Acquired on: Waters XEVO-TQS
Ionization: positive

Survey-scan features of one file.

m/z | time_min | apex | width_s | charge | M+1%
760.299 | 5.35 | 2.4e7 | 26 | - | -
833.714 | 5.39 | 2.5e7 | 13 | - | -
585.237 | 5.39 | 2.4e7 | 22 | - | -
686.435 | 5.41 | 2.5e7 | 10 | - | -
736.873 | 5.41 | 2.4e7 | 11 | - | -
536.269 | 5.41 | 2.3e7 | 38 | - | -
487.749 | 5.44 | 2.1e7 | 8 | - | -
833.778 | 5.48 | 2.4e7 | 9 | - | -
831.602 | 5.50 | 2.6e7 | 69 | - | -
240.394 | 5.50 | 2.5e7 | 21 | - | -
686.627 | 5.50 | 2.2e7 | 13 | - | -
714.470 | 5.52 | 2.4e7 | 19 | - | -
737.001 | 5.54 | 2.4e7 | 22 | - | -
833.906 | 5.60 | 2.4e7 | 34 | - | -
513.801 | 5.60 | 2.4e7 | 8 | - | -
535.693 | 5.61 | 2.5e7 | 95 | - | -
833.202 | 5.61 | 2.3e7 | 24 | - | -
585.173 | 5.65 | 2.5e7 | 10 | - | -
712.550 | 5.65 | 2.2e7 | 10 | - | -
737.065 | 5.73 | 2.2e7 | 24 | - | -
585.109 | 5.75 | 2.3e7 | 17 | - | -
834.098 | 5.79 | 2.3e7 | 17 | - | -
833.970 | 5.79 | 2.2e7 | 9 | - | -
737.193 | 5.81 | 2.3e7 | 6 | - | -
585.237 | 5.84 | 2.2e7 | 10 | - | -
736.809 | 5.86 | 2.3e7 | 21 | - | -
327.394 | 5.88 | 2.6e7 | 13 | - | -
833.842 | 5.88 | 2.3e7 | 23 | - | -
487.749 | 5.90 | 2.5e7 | 30 | - | -
584.981 | 5.90 | 2.2e7 | 7 | - | -
240.202 | 5.92 | 2.5e7 | 27 | - | -
585.109 | 5.94 | 2.4e7 | 8 | - | -
513.801 | 6.01 | 2.7e7 | 25 | - | -
757.483 | 6.03 | 2.7e7 | 41 | - | -
736.937 | 6.07 | 2.4e7 | 99 | - | -
832.562 | 6.13 | 2.2e7 | 13 | - | -
833.842 | 6.15 | 2.2e7 | 8 | - | -
737.129 | 6.17 | 2.2e7 | 9 | - | -
612.377 | 6.19 | 2.4e7 | 48 | - | -
585.173 | 6.19 | 2.3e7 | 9 | - | -
833.970 | 6.20 | 2.5e7 | 54 | - | -
712.550 | 6.28 | 2.2e7 | 7 | - | -
734.312 | 6.32 | 2.7e7 | 55 | - | -
833.202 | 6.32 | 2.4e7 | 16 | - | -
736.809 | 6.34 | 2.5e7 | 54 | - | -
240.394 | 6.40 | 2.4e7 | 55 | - | -
686.435 | 6.41 | 2.7e7 | 55 | - | -
513.801 | 6.41 | 2.3e7 | 11 | - | -
737.065 | 6.45 | 2.6e7 | 105 | - | -
715.366 | 6.45 | 2.3e7 | 19 | - | -
303.644 | 6.47 | 2.8e7 | 17 | - | -
737.129 | 6.47 | 2.5e7 | 26 | - | -
834.098 | 6.49 | 2.2e7 | 6 | - | -
612.377 | 6.53 | 2.5e7 | 22 | - | -
240.202 | 6.60 | 2.6e7 | 57 | - | -
737.001 | 6.62 | 2.5e7 | 94 | - | -
686.819 | 6.62 | 2.1e7 | 10 | - | -
327.394 | 6.64 | 2.5e7 | 33 | - | -
832.306 | 6.64 | 2.3e7 | 17 | - | -
736.873 | 6.68 | 2.5e7 | 87 | - | -
240.138 | 6.68 | 2.5e7 | 61 | - | -
303.644 | 6.70 | 2.8e7 | 19 | - | -
535.693 | 6.74 | 2.5e7 | 62 | - | -
834.034 | 6.76 | 2.5e7 | 29 | - | -
736.745 | 6.76 | 2.4e7 | 35 | - | -
832.498 | 6.76 | 2.3e7 | 13 | - | -
833.778 | 6.80 | 2.4e7 | 58 | - | -
686.563 | 6.83 | 2.2e7 | 10 | - | -
715.366 | 6.87 | 2.5e7 | 14 | - | -
832.562 | 6.87 | 2.4e7 | 15 | - | -
240.330 | 6.89 | 2.7e7 | 123 | - | -
240.074 | 6.91 | 2.4e7 | 14 | - | -
535.629 | 6.93 | 2.2e7 | 7 | - | -
694.628 | 7.02 | 2.4e7 | 22 | - | -
833.202 | 7.04 | 2.3e7 | 24 | - | -
694.564 | 7.06 | 2.8e7 | 215 | - | -
536.269 | 7.06 | 2.5e7 | 58 | - | -
686.563 | 7.06 | 2.3e7 | 11 | - | -
734.312 | 7.12 | 3.0e7 | 90 | - | -
715.366 | 7.14 | 2.4e7 | 11 | - | -
832.306 | 7.16 | 2.3e7 | 11 | - | -
686.435 | 7.19 | 2.6e7 | 70 | - | -
757.483 | 7.21 | 2.3e7 | 23 | - | -
240.138 | 7.27 | 2.4e7 | 82 | - | -
712.550 | 7.31 | 2.4e7 | 25 | - | -
240.202 | 7.33 | 2.7e7 | 46 | - | -
240.394 | 7.33 | 2.4e7 | 17 | - | -
240.074 | 7.33 | 2.3e7 | 11 | - | -
831.602 | 7.37 | 2.5e7 | 123 | - | -
834.098 | 7.37 | 2.4e7 | 10 | - | -
459.775 | 7.42 | 2.4e7 | 10 | - | -
736.809 | 7.46 | 2.5e7 | 10 | - | -
832.498 | 7.46 | 2.2e7 | 13 | - | -
832.562 | 7.48 | 2.5e7 | 35 | - | -
536.269 | 7.48 | 2.3e7 | 23 | - | -
240.266 | 7.52 | 2.6e7 | 83 | - | -
714.470 | 7.52 | 2.5e7 | 19 | - | -
240.010 | 7.52 | 2.3e7 | 9 | - | -
834.034 | 7.52 | 2.3e7 | 9 | - | -
694.628 | 7.54 | 2.4e7 | 21 | - | -
240.074 | 7.58 | 2.4e7 | 11 | - | -
737.129 | 7.58 | 2.2e7 | 23 | - | -
833.970 | 7.59 | 2.2e7 | 18 | - | -
612.377 | 7.61 | 2.1e7 | 7 | - | -
327.394 | 7.63 | 2.1e7 | 18 | - | -
712.550 | 7.67 | 2.4e7 | 7 | - | -
694.692 | 7.67 | 2.3e7 | 19 | - | -
535.629 | 7.67 | 2.2e7 | 15 | - | -
737.129 | 7.71 | 2.4e7 | 16 | - | -
612.377 | 7.79 | 2.6e7 | 21 | - | -
832.370 | 7.79 | 2.1e7 | 26 | - | -
834.034 | 7.79 | 2.1e7 | 10 | - | -
585.237 | 7.80 | 2.7e7 | 16 | - | -
833.714 | 7.82 | 2.1e7 | 14 | - | -
832.306 | 7.84 | 2.5e7 | 33 | - | -
487.749 | 7.84 | 2.4e7 | 16 | - | -
737.193 | 7.88 | 2.4e7 | 15 | - | -
240.394 | 7.88 | 2.3e7 | 8 | - | -
736.873 | 7.90 | 2.5e7 | 55 | - | -
833.906 | 7.90 | 2.3e7 | 6 | - | -
240.010 | 7.90 | 2.2e7 | 15 | - | -
833.842 | 7.94 | 2.2e7 | 10 | - | -
736.680 | 7.94 | 2.2e7 | 13 | - | -
536.269 | 7.96 | 2.3e7 | 23 | - | -
694.628 | 7.98 | 2.4e7 | 19 | - | -
240.330 | 7.99 | 2.5e7 | 18 | - | -
715.366 | 7.99 | 2.4e7 | 8 | - | -
833.202 | 7.99 | 2.4e7 | 23 | - | -
832.562 | 7.99 | 2.2e7 | 16 | - | -
585.237 | 7.99 | 2.2e7 | 8 | - | -
303.644 | 8.05 | 2.9e7 | 11 | - | -
833.970 | 8.05 | 2.2e7 | 6 | - | -
832.306 | 8.13 | 2.4e7 | 10 | - | -
536.269 | 8.17 | 2.4e7 | 7 | - | -
833.778 | 8.17 | 2.2e7 | 10 | - | -
535.629 | 8.19 | 2.2e7 | 17 | - | -
833.202 | 8.19 | 2.2e7 | 11 | - | -
833.906 | 8.22 | 2.2e7 | 24 | - | -
737.129 | 8.24 | 2.3e7 | 49 | - | -
714.470 | 8.26 | 2.4e7 | 22 | - | -
833.970 | 8.26 | 2.3e7 | 14 | - | -
760.299 | 8.30 | 2.7e7 | 194 | - | -
240.074 | 8.30 | 2.4e7 | 47 | - | -
834.034 | 8.30 | 2.4e7 | 26 | - | -
833.842 | 8.30 | 2.3e7 | 16 | - | -
736.937 | 8.32 | 2.6e7 | 88 | - | -
715.366 | 8.34 | 2.3e7 | 19 | - | -
585.109 | 8.39 | 2.6e7 | 11 | - | -
513.801 | 8.39 | 2.4e7 | 24 | - | -
585.237 | 8.41 | 2.5e7 | 22 | - | -
686.435 | 8.41 | 2.4e7 | 93 | - | -
736.809 | 8.45 | 2.5e7 | 15 | - | -
585.173 | 8.45 | 2.5e7 | 17 | - | -
487.749 | 8.47 | 2.2e7 | 19 | - | -
240.330 | 8.51 | 2.4e7 | 15 | - | -
833.714 | 8.51 | 2.3e7 | 9 | - | -
240.138 | 8.53 | 2.7e7 | 29 | - | -
240.266 | 8.53 | 2.4e7 | 15 | - | -
833.842 | 8.57 | 2.2e7 | 6 | - | -
833.778 | 8.58 | 2.2e7 | 13 | - | -
535.629 | 8.58 | 2.1e7 | 7 | - | -
612.377 | 8.60 | 2.5e7 | 72 | - | -
536.269 | 8.60 | 2.3e7 | 32 | - | -
240.202 | 8.62 | 2.5e7 | 34 | - | -
327.394 | 8.62 | 2.5e7 | 10 | - | -
585.301 | 8.72 | 2.6e7 | 7 | - | -
240.266 | 8.74 | 2.4e7 | 14 | - | -
757.483 | 8.76 | 2.4e7 | 10 | - | -
712.550 | 8.78 | 2.3e7 | 7 | - | -
515.850 | 8.83 | 2.7e7 | 79 | - | -
737.065 | 8.83 | 2.4e7 | 58 | - | -
734.376 | 8.87 | 2.4e7 | 15 | - | -
833.202 | 8.87 | 2.3e7 | 9 | - | -
240.138 | 8.95 | 2.5e7 | 37 | - | -
712.550 | 8.98 | 2.1e7 | 14 | - | -
832.306 | 9.02 | 2.3e7 | 37 | - | -
585.045 | 9.02 | 2.2e7 | 7 | - | -
831.602 | 9.04 | 2.5e7 | 67 | - | -
694.692 | 9.04 | 2.3e7 | 8 | - | -
327.394 | 9.06 | 2.4e7 | 40 | - | -
834.098 | 9.08 | 2.4e7 | 13 | - | -
694.628 | 9.08 | 2.2e7 | 16 | - | -
832.562 | 9.10 | 2.5e7 | 32 | - | -
833.842 | 9.10 | 2.2e7 | 11 | - | -
714.470 | 9.14 | 2.5e7 | 11 | - | -
757.483 | 9.17 | 2.2e7 | 14 | - | -
694.564 | 9.19 | 2.7e7 | 29 | - | -
694.756 | 9.25 | 2.2e7 | 7 | - | -
736.745 | 9.31 | 2.3e7 | 17 | - | -
737.001 | 9.35 | 2.7e7 | 122 | - | -
736.809 | 9.35 | 2.5e7 | 51 | - | -
737.193 | 9.35 | 2.5e7 | 18 | - | -
734.376 | 9.35 | 2.3e7 | 11 | - | -
832.370 | 9.35 | 2.2e7 | 10 | - | -
487.749 | 9.37 | 2.2e7 | 16 | - | -
714.470 | 9.44 | 2.8e7 | 14 | - | -
832.562 | 9.46 | 2.3e7 | 10 | - | -
585.173 | 9.48 | 2.4e7 | 33 | - | -
833.906 | 9.50 | 2.5e7 | 34 | - | -
536.269 | 9.52 | 2.5e7 | 38 | - | -
